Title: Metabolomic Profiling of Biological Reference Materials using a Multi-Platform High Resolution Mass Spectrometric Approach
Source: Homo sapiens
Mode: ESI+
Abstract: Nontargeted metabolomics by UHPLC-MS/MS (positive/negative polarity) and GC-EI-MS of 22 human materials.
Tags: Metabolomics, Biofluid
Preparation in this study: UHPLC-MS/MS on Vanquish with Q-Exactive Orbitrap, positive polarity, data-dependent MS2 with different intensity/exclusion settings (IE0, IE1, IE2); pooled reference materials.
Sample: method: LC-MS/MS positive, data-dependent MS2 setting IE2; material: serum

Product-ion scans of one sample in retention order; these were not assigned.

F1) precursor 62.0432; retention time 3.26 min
61.979 850
62.032 144
62.037 630
62.043 999

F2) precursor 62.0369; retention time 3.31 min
59.521 62
62.037 999

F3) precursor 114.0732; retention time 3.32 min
68.050 26
72.081 38
72.937 999
73.047 34
86.060 150
86.071 28
90.948 649
91.057 183
108.958 166

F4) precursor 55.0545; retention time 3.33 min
51.023 12
53.003 161
53.039 364
55.055 999

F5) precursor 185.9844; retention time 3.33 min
60.066 268
85.028 845
92.081 383
113.964 351
114.055 997
126.055 999
131.974 541
140.002 400
144.065 462
158.012 919
168.048 365
168.066 345

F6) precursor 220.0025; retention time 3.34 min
72.089 63
84.044 154
141.981 128
155.975 79
165.992 245
182.051 76
192.019 96
202.013 999

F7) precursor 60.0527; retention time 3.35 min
59.930 10
60.045 827
60.053 999
60.081 584

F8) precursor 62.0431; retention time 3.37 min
52.936 26
62.043 999

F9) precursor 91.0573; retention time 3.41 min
61.011 21
65.039 37
72.937 999
73.047 152
79.021 64
81.000 26
91.058 556

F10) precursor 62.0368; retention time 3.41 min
61.979 122
62.032 189
62.037 644
62.043 999

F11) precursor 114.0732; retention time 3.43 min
68.049 29
72.081 33
72.937 999
73.047 50
86.060 101
86.071 26
90.948 651
91.057 197
108.958 163

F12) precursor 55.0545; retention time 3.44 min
51.023 12
53.003 190
53.039 327
55.054 999

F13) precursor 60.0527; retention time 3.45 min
54.006 15
60.053 999

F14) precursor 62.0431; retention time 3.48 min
52.212 34
54.176 33
55.802 42
59.521 50
62.043 999

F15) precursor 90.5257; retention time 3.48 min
54.034 26
62.990 28
63.000 45
65.039 40
70.065 20
71.929 99
72.081 185
72.937 999
73.047 155
79.021 35

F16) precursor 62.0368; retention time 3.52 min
50.007 47
59.470 54
62.037 999

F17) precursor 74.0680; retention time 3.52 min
54.042 46
55.935 80
56.050 266
56.058 999
57.034 64
57.045 29
58.347 22
74.068 247

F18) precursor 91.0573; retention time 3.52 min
55.935 29
61.011 35
62.990 36
65.039 35
72.937 999
73.047 208
79.021 41
81.000 29
91.058 603

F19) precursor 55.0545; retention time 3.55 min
51.023 12
53.003 153
53.039 371
55.055 999

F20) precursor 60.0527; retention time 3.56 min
60.045 637
60.053 999
60.081 590

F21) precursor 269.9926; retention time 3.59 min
94.994 43
112.956 142
114.987 47
117.918 45
126.971 153
127.095 56
128.936 47
130.967 58
144.982 109
171.968 82
179.998 136
188.972 132
189.979 210
206.983 171
207.993 300
226.003 999
257.992 376
269.993 110

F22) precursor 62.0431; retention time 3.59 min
56.443 39
57.826 31
60.161 32
62.043 999

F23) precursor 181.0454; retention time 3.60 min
54.891 52
94.967 51
115.970 76
124.051 99
138.986 119
158.030 913
176.040 999
181.046 811

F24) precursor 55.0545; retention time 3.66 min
51.023 15
53.003 192
53.039 352
55.055 999

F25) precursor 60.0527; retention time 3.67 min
53.032 8
60.053 999

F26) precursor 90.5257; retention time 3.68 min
61.011 22
65.039 40
71.929 70
72.081 175
72.937 999
73.047 147
79.021 70
81.000 45

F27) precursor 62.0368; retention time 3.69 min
54.927 47
59.521 140
62.037 999

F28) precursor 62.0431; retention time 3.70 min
51.473 32
59.507 31
62.043 999

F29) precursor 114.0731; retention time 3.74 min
72.081 29
72.937 999
73.047 43
86.071 22
90.948 675
91.057 167
108.958 174

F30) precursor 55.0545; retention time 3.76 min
51.023 23
53.003 170
53.039 353
55.055 999

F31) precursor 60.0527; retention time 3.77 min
52.989 8
60.053 999

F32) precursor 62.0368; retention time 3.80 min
62.032 174
62.037 814
62.043 999

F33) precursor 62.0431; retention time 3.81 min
50.719 30
55.710 31
59.521 44
62.043 999

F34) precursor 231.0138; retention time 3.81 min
50.574 53
85.685 71
124.692 67
146.958 121
176.254 73
180.026 121
231.014 999

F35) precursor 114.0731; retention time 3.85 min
72.081 32
72.937 999
73.047 36
75.995 82
77.992 76
86.071 22
90.948 673
91.057 157
108.958 171

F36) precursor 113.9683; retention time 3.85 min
72.081 36
72.937 999
73.047 40
75.995 90
77.992 92
86.071 20
90.948 671
91.057 151
108.958 157
113.970 183

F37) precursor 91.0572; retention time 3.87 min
55.935 25
61.011 54
62.990 42
65.039 43
72.937 999
73.047 272
79.021 67
81.000 51
91.058 896

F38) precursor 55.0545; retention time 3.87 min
51.023 22
53.003 158
53.039 321
55.055 999

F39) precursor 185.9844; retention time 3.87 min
85.029 753
87.980 421
106.065 377
113.964 806
114.055 999
126.055 980

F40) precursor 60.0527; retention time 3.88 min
54.006 9
60.053 999

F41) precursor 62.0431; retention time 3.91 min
54.035 33
62.043 999

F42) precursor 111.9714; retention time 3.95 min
70.942 75
75.995 913
77.003 184
88.952 46
94.005 18
111.971 999

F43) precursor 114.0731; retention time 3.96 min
72.081 28
72.937 999
73.047 42
75.995 214
77.003 41
77.992 208
79.000 45
90.948 659
91.057 157
108.958 162

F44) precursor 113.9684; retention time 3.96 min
72.081 32
72.937 999
73.047 47
75.995 212
77.003 36
77.992 203
79.000 37
86.071 21
90.948 692
91.057 165
108.958 169
113.969 388

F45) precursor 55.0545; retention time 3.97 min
51.023 16
53.003 187
53.039 397
55.054 999

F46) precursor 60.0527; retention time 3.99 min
59.990 7
60.045 589
60.053 999
60.081 551

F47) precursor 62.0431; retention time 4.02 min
51.571 29
56.304 31
59.521 60
60.132 33
62.043 999

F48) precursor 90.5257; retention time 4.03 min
55.935 24
61.011 31
62.990 22
65.039 41
71.929 68
72.081 225
72.937 999
73.047 225
73.084 20
79.021 57
81.000 48

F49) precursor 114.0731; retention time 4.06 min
72.081 25
72.937 999
73.047 27
75.995 26
77.992 29
90.948 651
91.057 126
108.958 161

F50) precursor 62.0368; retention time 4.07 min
50.143 44
53.492 47
58.506 54
62.037 999

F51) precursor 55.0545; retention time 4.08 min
51.023 20
53.003 160
53.039 313
55.055 999

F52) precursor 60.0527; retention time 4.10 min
54.006 11
60.053 999

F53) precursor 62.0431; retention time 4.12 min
60.358 29
62.043 999

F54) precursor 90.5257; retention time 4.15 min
55.935 25
61.011 27
62.990 26
65.039 44
70.065 21
71.929 78
72.081 258
72.937 999
73.047 236
79.021 74
81.000 43

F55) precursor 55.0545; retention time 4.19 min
51.023 18
53.003 163
53.039 350
55.055 999

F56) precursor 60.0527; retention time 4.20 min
59.930 12
59.961 9
60.045 607
60.053 999
60.081 628

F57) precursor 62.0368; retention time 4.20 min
51.505 48
58.300 46
59.521 69
62.037 999

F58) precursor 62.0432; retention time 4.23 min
62.032 175
62.037 545
62.043 999

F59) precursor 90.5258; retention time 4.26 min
55.055 21
55.935 34
61.011 26
62.990 20
65.039 29
71.929 87
72.081 202
72.937 999
73.047 182
79.021 41
81.000 26

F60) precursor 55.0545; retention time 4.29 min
51.023 21
53.003 186
53.039 378
55.055 999
